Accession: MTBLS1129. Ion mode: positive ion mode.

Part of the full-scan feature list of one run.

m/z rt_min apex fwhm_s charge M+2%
188.919 1.52 1.3e4 3 - -
77.038 1.52 1.3e4 1 - -
88.021 1.52 1.1e4 1 - -
350.834 1.52 1.0e4 2 - -
231.908 1.52 9.0e3 14 - -
601.100 1.52 7.9e3 2 - -
288.063 1.52 6.6e3 3 - -
467.025 1.52 5.6e3 2 - -
100.109 1.52 5.3e3 1 - -
427.999 1.52 4.5e3 2 - -
236.995 1.59 3.9e3 8 - -
255.942 1.60 8.1e3 3 - -
231.904 1.60 4.9e3 3 - -
185.023 1.62 6.7e3 14 - -
279.092 1.63 6.2e3 9 - -
185.115 1.63 5.8e3 3 - -
255.945 1.67 8.3e3 2 - -
158.961 1.67 7.4e3 10 - -
173.078 1.68 1.4e4 5 - -
273.951 1.68 1.3e4 4 - -
236.999 1.68 4.2e3 4 - -
279.092 1.70 6.0e3 3 - -
239.966 1.70 3.9e3 22 1 -
290.085 1.71 4.6e3 5 - -
128.019 1.71 2.2e4 77 - -
162.007 1.72 5.3e3 24 - -
290.944 1.72 9.0e3 44 - -
79.018 1.72 7.5e3 52 - -
187.055 1.72 6.2e3 52 - -
357.076 1.72 3.9e3 39 - -
118.122 1.74 9.8e3 25 - -
203.033 1.74 9.5e3 51 - -
255.945 1.74 8.0e3 3 - -
185.559 1.74 4.3e3 35 - -
273.955 1.75 1.4e4 50 - -
218.974 1.75 4.9e3 15 - -
220.023 1.75 7.1e3 21 - -
231.904 1.76 4.8e3 5 - -
245.099 1.76 3.8e3 4 - -
257.975 1.77 7.9e3 32 - -
293.073 1.78 1.5e4 4 1 -
275.073 1.78 1.9e4 4 1 -
134.116 1.78 1.2e4 8 1 -
159.027 1.78 8.5e3 2 - -
389.203 1.79 8.4e3 3 1 -
231.907 1.80 4.6e3 4 - -
297.105 1.82 5.7e3 2 - -
167.011 1.83 1.1e4 23 - -
297.109 1.83 6.0e3 3 - -
239.966 1.83 4.0e3 7 - -
160.986 1.84 1.4e4 54 - -
192.065 1.84 8.4e3 3 - -
146.060 1.84 5.2e3 2 - -
209.091 1.84 5.2e3 3 - -
262.163 1.84 5.1e3 3 - -
246.206 1.84 3.8e3 3 - -
321.108 1.85 1.0e4 2 2 -
255.945 1.85 9.7e3 12 - -
603.261 1.85 8.4e3 2 - -
272.933 1.85 5.0e3 26 - -
184.001 1.86 8.0e3 21 - -
355.040 1.87 2.2e4 2 2 -
383.015 1.87 4.0e3 2 - -
346.034 1.87 2.5e4 2 2 -
630.083 1.87 2.3e4 2 1 7
542.067 1.87 2.2e4 2 1 -
327.059 1.87 1.9e4 2 2 -
653.111 1.87 1.3e4 2 1 -
334.521 1.87 1.1e4 2 - -
668.034 1.87 8.5e3 2 - -
338.048 1.87 6.9e3 2 - -
278.071 1.87 6.4e3 1 - -
397.011 1.87 6.1e3 2 - -
263.354 1.87 5.5e3 2 - -
124.086 1.87 4.4e3 5 - -
383.009 1.87 4.0e3 3 - -
112.050 1.88 1.9e4 3 - -
247.167 1.88 4.6e3 3 - -
152.056 1.88 2.6e4 2 - -
354.030 1.88 1.3e4 2 - -
669.105 1.88 8.4e3 2 1 -
153.039 1.88 6.2e3 2 - -
556.001 1.88 5.0e3 2 - -
479.580 1.89 1.5e4 2 2 -
498.556 1.89 7.3e3 2 - -
464.078 1.89 6.1e3 3 - -
263.068 1.90 1.4e4 3 - -
310.175 1.90 1.4e4 6 1 -
254.161 1.90 4.4e3 2 - -
346.526 1.90 4.2e3 2 - -
499.049 1.90 4.0e3 4 - -
654.097 1.90 9.5e3 2 1 9
118.064 1.91 4.0e4 2 - -
120.336 1.91 3.8e4 2 - -
149.058 1.91 3.0e4 2 1 -
369.111 1.91 2.1e4 2 1 -
102.046 1.91 2.0e4 2 - -
91.054 1.91 1.7e4 2 1 -
119.072 1.91 1.4e4 2 - -
267.029 1.91 1.3e4 3 - -
93.068 1.91 1.0e4 2 1 -
333.991 1.91 9.5e3 3 - -
204.033 1.91 8.9e3 2 - -
302.001 1.91 8.7e3 3 - -
77.038 1.91 8.6e3 2 - -
120.870 1.91 6.2e3 2 - -
453.063 1.91 5.8e3 2 - -
251.045 1.91 5.5e3 2 - -
245.058 1.91 5.5e3 3 - -
210.051 1.91 4.6e3 3 - -
391.093 1.91 4.5e3 2 - -
272.021 1.91 3.8e3 2 - -
241.976 1.91 3.8e3 5 - -
188.065 1.91 8.9e3 3 - -
339.066 1.91 7.8e3 3 - -
234.059 1.91 7.5e3 2 - -
247.128 1.91 6.1e3 2 - -
572.133 1.91 5.0e3 2 - -
117.056 1.91 4.5e3 2 - -
358.039 1.91 3.8e3 2 1 -
550.116 1.92 5.0e3 2 - -
279.092 1.92 7.5e3 26 1 -
491.586 1.92 5.3e3 2 2 -
589.139 1.92 5.0e3 2 - -
439.596 1.92 3.9e3 2 - -
306.050 1.93 8.5e3 1 2 -
573.142 1.93 6.2e3 2 1 -
462.102 1.93 5.9e3 2 - -
336.069 1.94 1.6e4 2 1 -
440.088 1.94 4.5e3 2 2 -
617.202 1.94 4.0e3 1 - -
218.974 1.94 3.8e3 2 - -
401.214 1.96 4.1e3 2 - -
240.102 1.96 3.1e4 2 - -
262.083 1.96 1.2e4 2 - -
136.062 1.97 1.7e4 2 - -
264.098 1.97 7.8e3 2 - -
342.165 1.97 7.6e3 2 1 -
423.057 1.97 5.9e3 2 - -
526.180 1.97 4.1e3 2 - -
263.593 1.97 3.1e4 2 - -
574.128 1.97 8.5e3 2 - -
306.542 1.97 4.8e3 2 2 -
510.215 1.97 4.0e3 2 - -
176.065 1.97 3.8e3 2 - -
305.084 1.98 7.6e3 2 - -
167.548 1.98 4.0e3 83 - -
509.222 1.98 9.2e3 2 2 -
328.693 1.98 6.0e3 2 1 -
265.080 1.99 6.8e3 2 - -
218.977 2.00 4.6e3 4 - -
239.966 2.00 4.8e3 2 - -
364.874 2.01 9.3e3 2 3 -
272.933 2.01 6.3e3 6 - -
241.980 2.02 3.6e4 2 - -
316.055 2.02 3.2e4 1 - -
88.952 2.02 2.5e4 2 - -
88.022 2.02 1.2e4 1 - -
318.878 2.02 1.2e4 2 - -
77.039 2.02 9.9e3 1 - -
188.917 2.02 9.2e3 1 - -
280.097 2.02 8.6e3 1 - -
231.907 2.02 7.8e3 11 - -
368.847 2.02 6.8e3 3 - -
558.286 2.02 6.7e3 2 - -
100.110 2.02 4.7e3 2 - -
86.096 2.02 4.2e3 1 - -
257.975 2.02 6.8e3 10 - -
255.945 2.03 1.1e4 3 1 -
154.990 2.04 6.4e3 170 - -
427.224 2.04 4.6e3 1 - -
231.904 2.04 4.7e3 5 - -
202.013 2.05 5.7e3 11 - -
390.185 2.05 5.0e3 5 - -
472.238 2.05 2.7e4 2 1 -
255.595 2.05 6.2e3 2 - -
247.128 2.06 1.2e4 2 - -
273.058 2.06 8.2e3 2 - -
201.122 2.06 4.3e3 3 - -
137.044 2.06 5.9e3 3 - -
295.128 2.07 1.1e4 2 - -
395.905 2.08 3.9e3 2 - -
255.945 2.08 1.2e4 3 - -
417.712 2.08 9.6e3 2 2 -
280.129 2.08 6.5e3 2 - -
403.715 2.09 4.8e3 2 - -
278.030 2.10 4.5e3 4 - -
173.073 2.10 2.7e4 3 1 -
320.854 2.10 6.9e3 3 3 -
397.242 2.10 4.4e3 2 - -
383.024 2.10 4.1e3 2 - -
276.075 2.11 9.0e3 2 - -
295.524 2.11 4.7e3 2 - -
278.027 2.11 4.2e3 4 - -
258.064 2.11 3.2e4 2 - -
150.049 2.11 1.1e4 2 2 -
138.541 2.11 1.0e4 2 - -
129.535 2.11 9.4e3 2 - -
202.106 2.11 9.3e3 1 - -
299.091 2.11 9.2e3 2 - -
317.101 2.11 5.7e3 2 - -
242.097 2.12 2.3e4 2 1 -
488.275 2.12 5.7e3 2 2 -
252.071 2.13 2.9e4 2 - -
400.231 2.13 7.3e3 2 1 -
300.689 2.14 4.7e3 2 2 -
247.128 2.15 1.3e4 2 - -
234.078 2.15 4.4e3 3 - -
257.979 2.16 6.5e3 4 - -
431.535 2.17 1.5e4 2 3 -
635.803 2.17 5.3e3 2 1 -
255.942 2.17 1.3e4 5 - -
272.933 2.17 7.0e3 6 - -
129.978 2.17 4.1e3 32 - -
408.885 2.19 1.7e4 2 3 -
128.019 2.19 1.5e4 201 - -
384.509 2.19 6.2e3 2 3 -
349.146 2.19 4.0e3 2 2 -
257.975 2.19 6.5e3 7 - -
231.904 2.19 5.0e3 2 - -
207.109 2.20 1.1e4 2 1 -
201.043 2.20 1.1e4 2 - -
218.151 2.20 7.9e3 9 1 -
118.122 2.20 6.6e3 22 - -
98.536 2.20 5.0e3 2 - -
236.999 2.21 4.3e3 9 - -
218.974 2.21 4.8e3 16 - -
403.551 2.22 8.6e3 2 3 -
334.160 2.22 3.9e3 3 1 -
254.135 2.22 7.4e3 2 - -
173.081 2.22 6.7e3 2 - -
482.757 2.22 4.4e3 3 2 -
195.061 2.22 4.4e3 2 - -
228.100 2.22 4.0e3 2 - -
365.211 2.23 1.8e4 2 2 -
302.195 2.24 2.3e4 2 1 -
485.360 2.24 1.1e4 2 1 -
243.181 2.24 5.4e3 2 - -
621.760 2.25 1.2e4 2 2 -
332.218 2.25 8.5e3 2 1 -
485.355 2.25 8.4e3 3 1 -
588.786 2.25 6.9e3 2 2 -
405.509 2.25 4.4e3 2 - -
185.022 2.26 9.6e3 63 - -
610.768 2.26 4.5e3 2 - -
391.228 2.26 1.6e4 2 3 -
273.951 2.27 8.3e3 3 - -
218.148 2.27 7.2e3 8 - -
126.989 2.27 5.1e3 23 - -
472.158 2.27 4.7e3 2 1 -
257.979 2.27 6.5e3 4 - -
270.191 2.27 4.6e3 3 - -
236.070 2.28 6.1e3 3 - -
460.718 2.28 3.9e3 2 2 -
202.013 2.28 5.4e3 107 - -
257.975 2.29 6.6e3 4 - -
239.149 2.30 9.3e3 3 - -
236.999 2.30 4.4e3 4 - -
136.062 2.30 2.5e4 2 - -
320.079 2.30 8.5e3 2 - -
561.819 2.30 3.8e3 2 - -
375.186 2.31 1.3e4 2 - -
273.955 2.31 8.4e3 8 - -
360.019 2.31 8.1e3 2 - -
230.138 2.31 5.9e3 3 - -
70.012 2.31 5.8e3 97 - -
569.067 2.31 4.1e3 2 - -
255.945 2.32 1.3e4 11 - -
346.221 2.33 1.4e4 2 1 -
243.682 2.33 7.2e3 2 - -
348.176 2.33 5.8e3 3 1 -
425.724 2.33 4.9e3 2 2 -
243.184 2.33 2.9e4 2 - -
229.152 2.33 1.3e4 2 - -
306.037 2.33 7.6e3 2 - -
302.202 2.33 5.9e3 2 - -
170.060 2.34 3.7e4 2 1 -
485.355 2.34 3.5e4 2 1 5
159.091 2.34 2.6e4 2 - -
188.318 2.34 2.2e4 1 - -
117.057 2.34 2.1e4 2 - -
132.080 2.34 2.0e4 2 1 -
115.053 2.34 1.9e4 2 - -
289.049 2.34 1.8e4 2 - -
130.064 2.34 1.3e4 2 - -
142.064 2.34 1.2e4 2 - -
227.078 2.34 1.2e4 2 - -
145.083 2.34 8.0e3 1 - -
243.044 2.34 7.1e3 2 - -
373.001 2.34 5.8e3 2 - -
284.071 2.34 5.7e3 2 - -
160.075 2.34 5.2e3 2 - -
498.066 2.34 4.7e3 3 - -
389.203 2.34 8.8e3 2 - -
622.327 2.34 8.2e3 3 - -
590.318 2.34 6.5e3 3 3 -
622.076 2.34 6.1e3 2 2 -
443.243 2.34 4.0e3 2 - -
366.519 2.35 4.0e3 2 - -
500.919 2.36 5.9e3 2 - -
324.136 2.37 9.8e3 2 - -
368.125 2.37 8.5e3 2 - -
236.070 2.37 6.1e3 6 - -
386.630 2.37 2.9e4 2 2 -
734.301 2.37 2.6e4 2 1 11
405.601 2.37 5.7e3 2 - -
367.655 2.37 4.9e3 2 - -
410.225 2.37 4.8e3 2 2 -
378.640 2.37 4.0e3 2 2 -
387.627 2.37 4.0e3 1 - -
577.259 2.38 1.0e4 2 1 -
441.332 2.38 1.0e4 2 1 -
221.169 2.38 9.3e3 2 - -
257.979 2.38 5.5e3 3 - -
475.254 2.38 1.4e4 2 2 -
475.506 2.38 1.4e4 3 - -
633.335 2.38 9.6e3 2 3 -
494.017 2.38 6.0e3 3 - -
484.742 2.38 5.7e3 2 2 -
493.768 2.38 5.0e3 3 2 -
658.838 2.38 4.9e3 3 2 -
360.853 2.38 4.6e3 2 - -
281.113 2.39 1.6e4 2 - -
114.090 2.39 4.8e3 2 - -
484.992 2.39 4.7e3 2 - -
218.974 2.39 5.1e3 7 - -
169.045 2.39 4.6e3 128 - -
532.780 2.39 4.2e3 3 - -
400.969 2.39 3.9e3 2 2 -
197.172 2.40 1.1e4 127 - -
236.995 2.40 4.5e3 3 - -
534.292 2.40 4.2e3 2 3 -
459.243 2.40 8.4e3 2 2 -
448.250 2.40 7.5e3 2 2 -
257.975 2.40 5.6e3 8 - -
456.234 2.40 4.8e3 2 2 -
304.491 2.40 4.4e3 2 3 -
276.181 2.41 2.4e4 2 - -
565.043 2.41 4.8e3 3 2 -
482.257 2.41 5.8e3 2 2 -
482.510 2.41 5.6e3 2 - -
590.305 2.41 5.4e3 3 2 -
564.791 2.41 5.0e3 3 2 -
590.053 2.41 4.4e3 2 - -
261.143 2.42 1.9e4 3 - -
390.185 2.42 7.1e3 2 - -
344.857 2.42 4.6e3 1 - -
384.773 2.42 4.2e3 2 2 -
378.630 2.43 6.8e3 2 2 -
362.192 2.43 6.0e3 3 - -
718.306 2.43 5.8e3 2 1 -
366.676 2.43 3.8e3 2 - -
475.916 2.44 2.1e4 2 3 -
283.175 2.44 2.0e4 2 - -
321.132 2.44 4.0e3 2 - -
713.376 2.44 3.8e3 2 2 -
686.315 2.44 5.8e3 3 1 -
231.904 2.44 5.2e3 3 - -
126.994 2.44 4.6e3 9 - -
362.634 2.44 4.1e3 2 2 -
316.212 2.45 1.6e4 2 1 -
307.111 2.45 7.6e3 2 1 -
236.999 2.46 4.6e3 7 - -
298.040 2.47 5.6e3 8 - -
126.990 2.47 5.1e3 9 - -
437.727 2.47 4.9e3 2 2 -
218.974 2.47 4.7e3 6 - -
346.231 2.47 4.6e3 2 - -
470.724 2.48 5.5e3 2 - -
301.119 2.49 7.0e3 4 1 -
314.548 2.49 3.7e4 2 2 -
160.042 2.49 3.7e4 2 - -
296.573 2.49 2.0e4 2 2 -
287.062 2.49 1.4e4 1 2 -
384.771 2.49 1.2e4 2 2 -
241.029 2.49 8.2e3 2 - -
333.089 2.49 7.8e3 2 - -
315.546 2.49 6.6e3 2 - -
424.898 2.49 6.3e3 2 3 -
668.358 2.49 6.3e3 2 2 -
628.086 2.49 6.0e3 2 - -
679.349 2.49 5.9e3 2 2 -
469.054 2.49 5.7e3 2 - -
306.559 2.49 5.7e3 2 2 -
414.078 2.49 5.5e3 2 - -
441.091 2.49 4.5e3 2 - -
333.518 2.49 4.2e3 2 - -
268.656 2.50 6.6e3 2 - -
520.241 2.50 3.9e3 3 3 -
222.147 2.51 8.8e3 2 - -
324.084 2.51 6.9e3 4 2 -
379.709 2.51 5.1e3 2 2 -
362.889 2.52 3.6e4 2 - -
88.953 2.52 2.9e4 2 - -
198.939 2.52 1.7e4 1 - -
188.919 2.52 1.5e4 1 - -
88.022 2.52 1.1e4 2 - -
231.908 2.52 1.0e4 8 - -
120.080 2.52 8.8e3 2 - -
100.111 2.52 7.6e3 1 - -
